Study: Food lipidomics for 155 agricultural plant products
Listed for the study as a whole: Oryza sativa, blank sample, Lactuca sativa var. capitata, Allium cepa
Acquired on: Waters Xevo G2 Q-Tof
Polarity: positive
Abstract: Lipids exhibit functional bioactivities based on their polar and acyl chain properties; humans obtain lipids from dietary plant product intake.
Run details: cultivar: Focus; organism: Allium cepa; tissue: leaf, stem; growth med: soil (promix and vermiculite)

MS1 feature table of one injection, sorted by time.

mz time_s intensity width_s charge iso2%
644.491 179 3.4e2 4 - -
408.779 179 4.5e2 9 - -
756.519 180 7.7e2 7 - -
169.086 180 4.7e2 2 - -
147.933 180 1.1e3 7 - -
788.527 180 7.2e2 2 - -
332.294 181 1.1e3 4 - -
298.308 181 5.1e2 4 - -
762.504 181 4.1e2 6 - -
794.524 182 8.7e2 5 - -
565.410 182 3.6e2 11 - -
714.499 182 3.1e2 15 - -
812.548 184 1.4e3 6 - -
617.422 184 1.0e3 8 1 -
854.591 184 9.2e2 8 - -
491.349 184 6.4e2 9 - -
816.547 184 5.4e2 7 - -
336.327 184 3.4e2 7 - -
509.367 184 3.3e2 7 - -
573.489 184 2.9e2 9 - -
830.539 184 2.6e2 7 - -
411.783 185 7.0e2 10 - -
746.509 185 3.9e2 9 - -
449.337 186 1.4e3 8 1 -
832.584 186 3.5e2 13 - -
616.405 186 2.9e2 6 - -
261.147 188 6.9e2 11 - -
191.072 188 6.5e2 11 - -
190.949 188 3.7e2 14 - -
118.086 188 3.3e2 37 - -
566.401 188 3.2e2 8 - -
594.458 189 1.2e3 5 - -
815.517 189 5.3e2 9 - -
259.188 189 4.3e2 10 - -
776.519 189 4.2e2 8 - -
849.592 190 1.4e3 5 - -
611.460 190 1.0e3 4 - -
816.533 190 8.3e2 7 - -
613.489 190 8.0e2 6 - -
629.474 190 7.3e2 7 - -
149.931 192 1.1e3 54 - -
408.766 192 9.1e2 5 - -
824.571 192 7.8e2 9 - -
188.961 192 7.8e2 9 - -
308.253 192 7.3e2 4 - -
783.546 192 5.0e2 5 - -
690.519 192 3.8e2 7 - -
823.547 192 3.8e2 11 - -
530.440 192 3.8e2 5 - -
782.572 192 3.0e2 9 - -
814.539 192 1.2e3 9 - -
422.803 192 7.9e2 4 - -
800.558 192 6.1e2 12 - -
792.573 192 4.6e2 9 - -
754.521 192 4.4e2 11 - -
948.620 192 4.0e2 8 - -
401.781 193 1.2e3 3 2 -
842.557 193 1.0e3 4 1 -
602.421 193 9.0e2 6 - -
827.590 193 6.9e2 7 - -
805.539 193 5.6e2 9 - -
815.562 193 5.5e2 10 - -
948.399 193 3.7e2 4 - -
766.468 193 7.5e2 3 - -
779.523 193 6.2e2 4 - -
331.273 193 3.9e2 5 - -
948.653 193 2.6e2 6 - -
756.516 194 9.4e2 3 - -
780.554 194 5.0e2 5 - -
862.497 194 4.1e2 4 - -
661.540 194 3.3e2 5 - -
199.170 194 2.8e2 6 - -
760.578 194 2.6e2 6 - -
567.414 195 1.4e3 7 - -
926.598 195 6.9e2 5 - -
755.502 195 3.5e2 10 - -
378.764 195 2.9e2 12 - -
834.539 197 9.8e2 3 - -
364.358 197 5.4e2 3 - -
801.587 197 3.0e2 4 - -
927.561 197 2.9e2 9 - -
667.438 197 8.7e2 2 - -
405.277 197 5.6e2 6 - -
734.524 197 3.3e2 5 - -
190.959 197 1.1e3 20 - -
816.564 197 5.4e2 4 - -
692.492 197 5.3e2 6 - -
389.132 198 1.3e3 3 - -
615.499 198 6.4e2 4 - -
308.250 198 5.8e2 3 - -
757.523 198 5.1e2 9 - -
760.518 198 4.3e2 1 - -
807.518 198 3.6e2 1 - -
848.544 198 3.0e2 3 - -
828.563 198 2.6e2 7 - -
767.505 198 8.5e2 4 - -
775.563 198 5.7e2 4 - -
812.584 198 4.2e2 3 - -
852.574 198 4.2e2 5 - -
567.423 198 1.2e3 2 - -
761.492 198 8.6e2 4 - -
799.560 198 7.8e2 2 - -
399.774 198 6.5e2 2 - -
170.130 198 6.2e2 20 - -
714.519 198 3.8e2 9 - -
751.542 198 3.7e2 3 - -
780.521 198 3.7e2 12 - -
188.957 199 8.3e2 39 - -
774.575 199 6.2e2 9 - -
755.518 199 4.0e2 2 - -
793.555 199 3.9e2 5 - -
817.546 199 6.3e2 10 - -
816.516 199 5.1e2 4 - -
688.489 199 4.6e2 3 - -
321.313 200 1.3e3 3 - -
760.497 200 6.7e2 2 - -
756.514 200 6.5e2 10 - -
631.490 200 3.5e2 3 - -
758.501 200 1.4e3 9 - -
773.539 200 1.0e3 3 - -
741.458 200 6.3e2 3 - -
782.575 200 4.7e2 5 - -
666.515 200 4.3e2 3 - -
337.267 200 4.2e2 4 - -
851.604 201 9.9e2 7 1 -
774.543 201 8.5e2 9 - -
945.536 201 5.4e2 4 - -
791.555 201 4.8e2 7 - -
688.501 202 5.1e2 6 - -
783.563 202 3.0e2 9 - -
789.530 202 2.8e2 11 - -
789.516 204 1.2e3 6 - -
832.545 204 1.1e3 15 - -
413.804 204 6.8e2 11 - -
690.505 204 5.3e2 8 - -
420.305 205 8.6e2 8 - -
333.258 206 1.4e3 7 - -
223.147 206 7.7e2 5 - -
664.510 206 4.5e2 4 - -
201.163 207 1.4e3 3 - -
826.591 207 1.2e3 7 - -
187.148 207 9.9e2 7 - -
285.220 207 9.8e2 7 - -
399.347 207 6.3e2 5 - -
413.794 209 6.6e2 13 - -
905.593 213 1.2e3 13 - -
816.558 213 5.9e2 14 - -
1525.054 217 1.1e3 15 - -
598.499 220 1.1e3 9 - -
772.535 220 1.0e3 24 - -
772.505 220 7.3e2 15 - -
904.566 222 1.1e3 13 - -
789.543 222 1.1e3 13 - -
1461.006 222 9.1e2 15 - -
1515.095 228 1.0e3 17 - -
1501.097 230 7.5e2 17 - -
773.529 233 9.5e2 19 - -
774.554 233 7.1e2 21 - -
757.420 237 1.5e3 13 - -
1520.057 241 1.2e3 17 - -
1445.098 241 7.3e2 24 - -
922.579 243 6.3e2 13 - -
903.560 246 1.3e3 9 - -
322.769 246 8.2e2 13 - -
1436.030 252 1.5e3 13 - -
1503.109 254 1.4e3 11 - -
993.579 254 1.4e3 9 - -
740.537 254 9.8e2 19 - -
1447.069 254 9.8e2 15 - -
888.632 254 6.9e2 11 - -
784.371 254 6.3e2 15 - -
785.410 254 5.0e2 15 - -
578.526 256 1.1e3 15 - -
1571.167 256 7.8e2 9 - -
965.596 256 6.4e2 15 - -
551.423 258 1.2e3 11 - -
715.511 260 1.4e3 11 - -
826.613 260 6.0e2 20 - -
778.541 263 1.5e3 11 - -
603.535 263 1.4e3 11 - -
736.587 263 1.0e3 13 - -
776.564 263 5.5e2 17 - -
149.026 265 3.7e2 12 - -
601.517 267 1.3e3 12 - -
965.581 267 9.9e2 10 - -
966.572 267 9.9e2 15 - -
885.551 269 9.8e2 14 - -
760.372 269 3.9e2 12 - -
924.528 270 3.2e2 10 - -
748.588 273 1.4e3 14 - -
804.569 273 1.2e3 14 - -
690.502 273 1.0e3 43 - -
896.667 273 7.1e2 8 - -
621.532 273 5.3e2 12 - -
1066.580 273 4.6e2 32 - -
715.518 273 4.1e2 12 - -
825.579 273 2.9e2 10 - -
989.694 275 1.2e3 12 - -
818.637 275 6.9e2 12 - -
947.593 275 6.7e2 18 - -
714.496 275 4.9e2 16 - -
688.501 275 4.2e2 31 - -
817.627 275 3.7e2 12 - -
779.554 278 1.1e3 12 - -
433.475 278 6.7e2 7 - -
888.557 280 1.4e3 14 - -
910.508 280 8.9e2 12 - -
764.595 280 7.7e2 9 - -
149.933 280 7.6e2 47 - -
190.958 280 6.6e2 30 - -
764.628 280 5.0e2 16 - -
149.022 282 6.3e2 25 - -
468.453 282 3.9e2 20 - -
906.515 284 1.2e3 7 - -
747.596 284 7.9e2 14 - -
798.594 284 6.6e2 7 - -
978.588 284 3.3e2 12 - -
575.511 287 5.1e2 20 - -
778.546 287 3.1e2 16 - -
870.656 287 2.7e2 20 - -
838.628 289 1.1e3 9 - -
677.590 289 6.4e2 10 - -
650.552 289 6.1e2 11 - -
188.959 291 8.1e2 56 - -
792.553 291 6.3e2 15 - -
597.518 291 6.3e2 15 - -
691.519 291 3.4e2 11 - -
149.026 293 5.7e2 34 - -
567.430 293 5.1e2 13 - -
188.963 293 5.0e2 29 - -
887.582 295 1.5e3 15 - -
778.530 295 7.9e2 7 - -
896.677 295 7.5e2 15 - -
903.570 295 7.4e2 13 - -
714.511 295 7.0e2 29 - -
170.129 295 6.7e2 43 - -
568.425 295 6.0e2 13 - -
943.594 295 2.9e2 8 - -
662.562 297 1.2e3 12 - -
391.282 299 1.2e3 39 - -
622.537 299 1.1e3 7 - -
826.629 299 1.0e3 9 1 -
903.549 299 8.5e2 22 - -
549.481 299 5.6e2 13 - -
1143.571 299 3.0e2 11 - -
781.541 300 9.4e2 15 - -
551.424 300 8.0e2 16 - -
147.935 300 5.5e2 17 - -
842.597 300 5.1e2 14 1 -
595.523 302 1.0e3 7 - -
842.585 302 5.3e2 23 - -
118.087 302 3.7e2 49 - -
911.536 303 1.0e3 7 - -
666.572 303 5.8e2 8 - -
907.536 305 7.5e2 15 - -
924.522 305 6.4e2 6 - -
904.566 305 4.8e2 21 - -
817.624 305 3.8e2 19 - -
927.539 305 3.5e2 8 - -
760.501 305 3.4e2 16 - -
639.571 307 8.7e2 6 - -
781.558 307 5.9e2 12 - -
846.620 309 7.4e2 10 - -
873.590 309 4.0e2 10 - -
897.673 311 3.4e2 6 - -
896.389 313 7.4e2 7 2 -
892.997 313 2.8e2 5 - -
893.244 314 1.1e3 7 - -
895.356 314 8.8e2 9 - -
894.063 314 8.2e2 5 - -
895.732 314 6.4e2 7 - -
799.603 314 3.8e2 8 - -
572.451 314 2.9e2 9 - -
863.617 314 2.6e2 9 - -
682.642 315 7.6e2 7 - -
975.733 315 2.9e2 8 - -
165.092 317 1.1e3 7 - -
624.552 317 9.1e2 9 1 -
1591.025 317 2.8e2 9 - -
798.608 318 1.5e3 7 - -
662.576 318 1.4e3 9 - -
915.518 318 1.1e3 7 - -
887.559 318 1.0e3 5 - -
781.547 318 7.2e2 13 - -
799.621 318 5.5e2 16 - -
916.551 318 2.7e2 8 - -
952.603 320 1.1e3 10 1 -
788.647 320 1.1e3 6 1 -
1549.145 320 8.6e2 6 - -
757.549 320 6.7e2 10 - -
555.444 320 4.5e2 10 - -
443.370 320 2.7e2 7 - -
873.580 320 1.4e3 5 - -
684.205 320 1.2e3 4 - -
813.616 320 3.6e2 7 - -
510.531 321 1.4e3 5 - -
780.557 321 1.2e3 19 - -
785.590 321 1.1e3 7 - -
1196.828 321 1.1e3 5 - -
501.431 321 1.0e3 3 - -
954.585 321 6.3e2 11 - -
977.572 323 1.2e3 4 - -
576.504 323 1.1e3 8 - -
653.589 323 6.8e2 4 - -
149.024 324 8.0e2 43 - -
876.547 324 7.4e2 9 - -
537.445 324 6.5e2 10 - -
190.957 324 4.7e2 7 - -
689.505 324 3.8e2 12 - -
808.670 325 1.1e3 12 1 -
1021.662 325 1.1e3 6 1 -
576.493 325 9.9e2 13 - -
891.559 325 9.2e2 11 - -
756.545 325 8.0e2 7 - -
151.076 325 7.8e2 6 - -
531.448 325 6.7e2 6 - -
664.622 325 5.0e2 11 - -
691.506 325 3.2e2 6 - -
976.740 326 1.4e3 6 1 -
874.532 326 1.3e3 7 - -
669.413 326 8.9e2 7 - -
569.436 326 8.8e2 5 - -
829.663 326 8.7e2 12 - -
191.108 326 5.0e2 8 - -
712.495 326 4.3e2 9 - -
129.104 326 3.8e2 46 - -
543.490 326 3.0e2 12 - -
858.612 327 1.4e3 9 - -
534.478 327 1.1e3 4 - -
748.614 327 9.1e2 8 - -
188.958 327 8.2e2 32 - -
767.640 327 7.2e2 6 - -
842.638 327 6.1e2 8 - -
785.577 327 4.8e2 14 - -
660.593 327 3.7e2 11 - -
868.565 327 2.7e2 13 - -
812.621 328 1.5e3 12 1 -
870.624 328 8.2e2 15 - -
841.679 328 7.9e2 14 - -
690.501 328 7.8e2 10 - -
1020.788 328 7.6e2 9 - -
903.547 328 2.6e2 14 - -
788.596 330 7.1e2 13 - -
1019.776 330 6.3e2 9 - -
829.641 330 5.5e2 7 - -
1024.754 332 8.2e2 6 1 -
917.530 332 2.8e2 24 - -
551.425 333 1.2e3 25 - -
907.529 333 6.9e2 9 - -
788.608 333 6.8e2 9 - -
714.506 333 6.0e2 19 - -
643.529 333 5.8e2 9 - -
952.575 333 5.3e2 9 - -
757.535 333 3.3e2 9 - -
603.542 334 1.5e3 8 - -
714.518 334 5.6e2 11 - -
1024.785 334 5.0e2 10 - -
885.554 336 9.8e2 9 - -
604.536 336 8.3e2 8 - -
832.655 336 7.8e2 6 - -
785.591 336 6.2e2 15 - -
463.489 336 4.9e2 5 - -
190.961 336 4.1e2 11 - -
691.502 336 3.0e2 7 - -
998.767 336 3.0e2 8 - -
784.573 338 1.3e3 42 - -
395.369 338 8.7e2 6 - -
1193.860 338 7.2e2 7 - -
909.546 338 3.4e2 8 - -
147.932 339 8.7e2 6 - -
840.629 339 7.9e2 7 - -
840.665 339 6.2e2 9 - -
1192.852 339 4.5e2 16 - -
688.490 339 4.5e2 18 - -
425.286 339 3.7e2 4 - -
780.566 339 1.0e3 7 - -
554.426 339 8.1e2 8 - -
761.589 339 8.0e2 17 - -
1575.172 339 6.1e2 6 1 -
840.704 339 5.0e2 5 - -
996.778 341 1.4e3 6 - -
381.410 341 1.1e3 7 - -
575.506 341 7.6e2 4 - -
1053.791 341 7.0e2 9 1 -
740.687 341 5.1e2 6 - -
818.682 341 4.6e2 8 - -
760.532 341 4.2e2 6 - -
788.618 341 3.7e2 4 - -
464.481 341 3.1e2 6 - -
841.661 341 9.2e2 15 - -
149.932 341 8.2e2 33 - -
846.632 341 3.3e2 19 - -
909.598 341 3.2e2 5 - -
845.672 342 6.1e2 10 - -
705.605 342 3.6e2 8 - -
688.639 342 3.5e2 6 - -
391.287 343 1.3e3 26 - -
190.957 343 8.6e2 7 - -
813.618 343 5.5e2 3 - -
812.628 343 4.3e2 10 - -
